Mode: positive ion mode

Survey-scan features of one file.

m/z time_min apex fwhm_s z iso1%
702.628 16.49 2.9e1 5 - -
124.091 16.49 1.4e1 6 - -
676.632 16.50 4.9e1 6 - -
591.536 16.50 3.6e1 3 - -
672.586 16.50 3.5e1 7 - -
611.603 16.50 2.4e1 3 - -
675.617 16.50 2.2e1 11 - -
129.988 16.50 2.1e1 13 - -
145.964 16.50 1.9e1 4 - -
552.508 16.51 6.3e1 16 - -
538.497 16.51 6.2e1 7 - -
524.483 16.51 4.3e1 9 - -
526.492 16.51 3.7e1 10 - -
649.605 16.51 2.7e1 7 - -
684.588 16.51 2.6e1 4 - -
699.603 16.51 2.0e1 3 - -
568.541 16.51 6.3e1 5 - -
143.963 16.51 1.7e1 4 - -
186.148 16.51 1.6e1 5 - -
469.893 16.51 1.3e1 6 - -
551.488 16.52 4.2e1 4 - -
674.610 16.52 4.1e1 6 - -
686.617 16.52 2.7e1 6 - -
498.479 16.52 2.5e1 9 - -
701.614 16.52 2.1e1 4 - -
646.586 16.53 5.2e1 5 - -
550.505 16.53 4.6e1 3 - -
413.240 16.53 3.2e1 4 - -
182.190 16.53 3.2e1 4 - -
623.595 16.53 2.9e1 6 - -
586.502 16.53 2.4e1 4 - -
478.414 16.53 1.3e1 7 - -
576.503 16.54 6.0e1 4 - -
630.553 16.54 4.5e1 4 - -
678.620 16.54 4.0e1 6 - -
560.474 16.54 3.4e1 8 - -
597.585 16.54 2.5e1 4 - -
714.630 16.54 2.5e1 5 - -
599.486 16.54 2.4e1 4 - -
555.522 16.54 1.4e1 5 - -
559.345 16.54 1.4e1 4 - -
553.514 16.55 2.8e1 7 - -
600.504 16.55 2.6e1 3 - -
558.454 16.55 2.0e1 3 - -
718.666 16.55 1.7e1 5 - -
493.398 16.55 1.6e1 5 - -
704.654 16.56 2.6e1 3 - -
399.285 16.56 1.8e1 4 - -
173.079 16.56 1.2e1 2 - -
568.533 16.57 6.7e1 8 - -
636.587 16.57 4.7e1 4 - -
588.508 16.57 4.6e1 10 - -
103.962 16.57 2.1e1 21 - -
525.495 16.57 2.1e1 6 - -
620.569 16.57 7.0e1 10 - -
650.607 16.57 5.0e1 14 - -
638.600 16.57 4.5e1 3 - -
577.508 16.57 3.9e1 5 - -
158.966 16.57 3.0e1 22 - -
541.517 16.57 2.3e1 2 - -
617.537 16.57 2.3e1 6 - -
102.094 16.57 1.8e1 5 - -
484.446 16.57 1.7e1 5 - -
606.550 16.58 7.4e1 9 - -
566.526 16.58 6.3e1 10 1 58
634.574 16.58 5.6e1 3 - -
582.551 16.58 5.3e1 7 - -
563.495 16.58 4.4e1 13 - -
383.259 16.58 1.8e1 6 - -
681.664 16.58 1.3e1 5 - -
565.505 16.59 4.4e1 4 - -
522.471 16.59 3.3e1 4 - -
534.481 16.59 2.5e1 4 - -
430.897 16.59 1.4e1 7 - -
608.576 16.60 7.5e1 5 - -
636.597 16.60 5.6e1 15 - -
602.512 16.60 4.5e1 5 - -
158.963 16.60 2.6e1 7 - -
615.513 16.60 2.4e1 6 - -
338.324 16.60 2.3e1 6 - -
257.136 16.60 1.4e1 4 - -
646.576 16.61 5.1e1 5 - -
662.608 16.61 4.6e1 6 - -
603.515 16.61 3.3e1 6 - -
666.631 16.61 3.1e1 4 - -
584.578 16.61 2.0e1 4 - -
682.580 16.61 1.7e1 6 - -
528.517 16.61 1.7e1 8 - -
100.513 16.61 1.2e1 4 - -
676.619 16.62 4.4e1 6 - -
579.525 16.62 3.6e1 5 - -
601.509 16.62 2.4e1 5 - -
580.539 16.62 6.9e1 9 - -
692.659 16.62 3.2e1 6 - -
443.306 16.62 2.0e1 6 - -
664.617 16.63 4.1e1 4 - -
586.500 16.63 2.6e1 5 - -
401.919 16.63 1.7e1 5 - -
720.678 16.63 1.6e1 4 - -
616.529 16.64 4.1e1 8 - -
548.477 16.64 3.8e1 3 - -
609.560 16.64 3.2e1 2 - -
553.502 16.64 2.8e1 7 - -
568.543 16.65 5.7e1 9 - -
265.956 16.65 5.0e1 19 - -
635.572 16.65 3.1e1 9 - -
429.211 16.65 2.8e1 4 - -
527.485 16.65 1.4e1 4 - -
139.992 16.65 1.2e1 5 - -
478.405 16.65 1.2e1 5 - -
167.035 16.66 5.8e1 4 - -
607.552 16.66 3.5e1 8 - -
621.583 16.66 2.9e1 7 - -
679.637 16.66 2.0e1 5 - -
706.684 16.66 1.8e1 4 - -
574.495 16.67 4.2e1 5 - -
623.574 16.67 3.4e1 7 - -
784.515 16.67 3.4e1 4 - -
551.493 16.67 3.2e1 5 - -
685.589 16.67 2.1e1 3 - -
718.649 16.67 2.0e1 8 - -
564.515 16.68 4.9e1 4 - -
680.640 16.68 2.9e1 9 - -
610.150 16.68 2.2e1 5 - -
582.560 16.68 6.0e1 4 - -
783.525 16.68 5.2e1 4 - -
658.567 16.68 3.5e1 8 - -
588.520 16.68 3.2e1 5 - -
182.188 16.68 2.3e1 9 - -
547.478 16.68 1.9e1 5 - -
595.552 16.69 4.1e1 10 - -
690.633 16.69 3.7e1 3 - -
672.582 16.69 3.0e1 5 - -
721.544 16.69 2.4e1 4 - -
519.424 16.69 1.4e1 6 - -
596.571 16.70 5.6e1 7 - -
664.626 16.70 5.2e1 10 - -
678.629 16.70 3.3e1 4 - -
537.486 16.70 2.1e1 3 - -
419.296 16.70 1.8e1 7 - -
338.333 16.70 1.8e1 5 - -
728.628 16.70 1.7e1 3 - -
638.609 16.71 4.6e1 8 - -
427.272 16.71 3.0e1 7 - -
612.139 16.71 1.2e1 5 - -
580.533 16.72 7.3e1 7 - -
590.530 16.72 5.8e1 5 - -
648.595 16.72 5.5e1 15 - -
581.545 16.72 3.6e1 6 - -
628.536 16.72 3.2e1 12 - -
494.437 16.73 2.0e1 7 - -
102.096 16.73 1.8e1 3 - -
469.894 16.73 1.5e1 4 - -
611.141 16.73 1.3e1 5 - -
582.551 16.73 5.0e1 3 - -
621.564 16.73 3.8e1 5 - -
510.465 16.73 3.5e1 5 - -
565.515 16.73 3.3e1 13 - -
588.499 16.73 3.1e1 4 - -
415.250 16.73 3.0e1 9 - -
573.446 16.73 2.5e1 3 - -
629.539 16.73 2.1e1 4 - -
742.651 16.73 1.3e1 4 - -
632.566 16.74 5.6e1 11 - -
552.512 16.74 5.4e1 6 - -
273.160 16.74 4.3e1 24 - -
574.474 16.74 3.3e1 3 - -
631.548 16.74 2.2e1 10 - -
587.490 16.74 1.8e1 4 - -
676.624 16.75 4.5e1 9 - -
215.119 16.75 3.0e1 3 - -
603.530 16.75 2.6e1 4 - -
498.471 16.75 2.1e1 6 - -
359.215 16.75 1.7e1 3 - -
482.438 16.75 1.5e1 6 - -
592.532 16.76 7.0e1 8 - -
508.452 16.76 3.2e1 8 - -
600.516 16.76 3.1e1 6 - -
535.468 16.76 2.3e1 10 - -
558.455 16.76 1.5e1 4 - -
186.151 16.76 1.3e1 3 - -
576.507 16.77 6.4e1 17 - -
610.580 16.77 5.4e1 25 - -
226.949 16.77 5.0e1 6 - -
562.495 16.77 5.0e1 16 - -
660.594 16.77 4.5e1 15 - -
646.570 16.77 4.0e1 3 - -
635.579 16.77 3.3e1 11 - -
589.501 16.77 2.9e1 11 - -
146.986 16.77 2.4e1 9 - -
659.587 16.77 2.4e1 6 - -
703.468 16.77 1.7e1 5 - -
650.599 16.78 5.8e1 7 - -
590.521 16.78 5.1e1 7 - -
226.945 16.78 4.8e1 7 - -
536.486 16.78 3.9e1 9 - -
649.595 16.78 3.1e1 6 - -
542.525 16.78 2.5e1 7 - -
525.485 16.78 2.2e1 10 - -
732.658 16.78 1.6e1 4 - -
